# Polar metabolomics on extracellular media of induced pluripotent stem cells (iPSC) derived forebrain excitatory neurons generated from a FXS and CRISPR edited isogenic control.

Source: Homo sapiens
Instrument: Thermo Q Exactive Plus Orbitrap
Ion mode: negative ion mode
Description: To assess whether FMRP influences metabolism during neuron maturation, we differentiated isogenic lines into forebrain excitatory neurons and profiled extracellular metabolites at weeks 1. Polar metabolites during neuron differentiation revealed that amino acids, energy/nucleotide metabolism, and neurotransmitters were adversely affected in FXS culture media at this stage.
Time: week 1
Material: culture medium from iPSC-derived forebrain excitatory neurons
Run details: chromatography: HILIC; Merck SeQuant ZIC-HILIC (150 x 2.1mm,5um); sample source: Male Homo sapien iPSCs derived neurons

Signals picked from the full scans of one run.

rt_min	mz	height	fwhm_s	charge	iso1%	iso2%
4.40	110.974	2.0e5	15	-	-	-
4.40	95.979	6.5e4	58	-	-	-
4.40	95.974	4.9e4	16	-	-	-
4.40	124.039	4.6e4	9	-	-	-
4.42	198.088	6.7e4	15	-	-	-
4.42	125.071	6.4e4	32	-	-	-
4.42	123.066	5.3e4	12	-	-	-
4.42	192.077	5.3e4	22	-	-	-
4.42	220.059	5.3e4	13	-	-	-
4.42	73.016	5.1e4	17	-	-	-
4.42	119.048	4.9e4	17	-	-	-
4.42	168.077	4.0e4	23	-	-	-
4.42	217.109	3.9e4	7	-	-	-
4.42	217.092	3.4e4	7	-	-	-
4.42	103.029	3.3e4	7	-	-	-
4.45	281.108	9.8e4	32	-	-	-
4.45	141.030	6.7e4	27	-	-	-
4.45	109.003	5.7e4	23	-	-	-
4.45	136.039	4.8e4	28	-	-	-
4.45	158.081	4.7e4	42	-	-	-
4.45	134.894	4.7e4	29	-	-	-
4.45	259.120	3.1e4	19	-	-	-
4.45	112.014	3.1e4	6	-	-	-
4.45	306.111	2.9e4	9	-	-	-
4.47	117.020	2.0e5	9	-	-	-
4.47	88.039	8.1e4	83	-	-	-
4.47	126.030	5.2e4	30	-	-	-
4.47	124.014	4.9e4	30	-	-	-
4.47	152.082	4.8e4	41	-	-	-
4.47	113.023	4.8e4	26	-	-	-
4.47	137.940	4.7e4	20	-	-	-
4.47	156.066	3.9e4	12	-	-	-
4.47	167.045	3.9e4	12	-	-	-
4.47	127.014	3.8e4	19	-	-	-
4.47	163.050	3.8e4	12	-	-	-
4.47	93.027	3.5e4	6	-	-	-
4.50	207.088	6.9e4	70	-	-	-
4.50	76.987	5.1e4	15	-	-	-
4.50	141.020	5.0e4	7	-	-	-
4.50	179.093	4.1e4	12	-	-	-
4.50	256.120	4.1e4	42	-	-	-
4.50	171.030	3.8e4	7	-	-	-
4.50	99.055	3.8e4	15	-	-	-
4.50	211.081	3.7e4	12	-	-	-
4.50	262.067	3.3e4	15	-	-	-
4.50	85.039	3.0e4	9	-	-	-
4.52	100.998	8.9e4	20	-	-	-
4.52	186.067	4.9e4	12	-	-	-
4.52	126.055	4.6e4	13	-	-	-
4.52	176.065	4.4e4	6	-	-	-
4.52	123.038	4.4e4	15	-	-	-
4.52	153.066	3.7e4	12	-	-	-
4.52	109.051	3.4e4	7	-	-	-
4.52	232.120	3.1e4	4	-	-	-
4.52	240.143	3.0e4	51	-	-	-
4.55	160.087	4.2e4	16	-	-	-
4.55	74.992	3.5e4	6	-	-	-
4.57	303.081	4.1e4	17	-	-	-
4.59	73.028	1.5e5	36	-	-	-
4.59	168.049	6.9e4	110	-	-	-
4.59	103.998	6.4e4	120	-	-	-
4.59	205.092	4.5e4	9	-	-	-
4.59	240.085	4.1e4	13	-	-	-
4.62	243.081	8.7e4	20	-	-	-
4.62	93.019	4.0e4	6	-	-	-
4.62	156.066	3.1e4	9	-	-	-
4.64	117.020	1.8e5	10	-	-	-
4.64	186.067	5.4e4	14	-	-	-
4.64	216.052	5.4e4	41	-	-	-
4.64	141.020	5.2e4	13	-	-	-
4.64	167.045	4.3e4	7	-	-	-
4.64	205.109	3.4e4	6	-	-	-
4.67	84.950	1.1e5	13	-	-	-
4.67	149.071	6.4e4	42	-	-	-
4.67	71.012	6.3e4	32	-	-	-
4.67	151.039	4.2e4	12	-	-	-
4.67	80.010	4.1e4	15	-	-	-
4.67	147.019	3.9e4	7	-	-	-
4.67	262.094	3.6e4	19	-	-	-
4.67	174.049	3.0e4	7	-	-	-
4.67	232.120	2.9e4	4	-	-	-
4.67	292.096	2.9e4	6	-	-	-
4.69	136.039	3.8e4	6	-	-	-
4.69	185.154	3.2e4	13	-	-	-
4.71	144.102	4.8e4	14	-	-	-
4.71	170.081	4.3e4	25	-	-	-
4.74	117.020	2.0e5	10	-	-	-
4.74	115.003	9.1e4	141	-	-	-
4.74	166.017	6.1e4	94	-	-	-
4.74	106.036	6.0e4	17	-	-	-
4.74	206.068	5.7e4	7	-	-	-
4.74	192.077	5.6e4	12	-	-	-
4.74	127.014	4.9e4	6	-	-	-
4.74	176.065	4.7e4	14	-	-	-
4.74	163.025	4.6e4	13	-	-	-
4.74	137.054	4.5e4	13	-	-	-
4.74	145.059	4.3e4	10	-	-	-
4.74	79.956	4.2e4	17	-	-	-
4.74	310.029	3.9e4	7	-	-	-
4.74	168.041	3.6e4	14	-	-	-
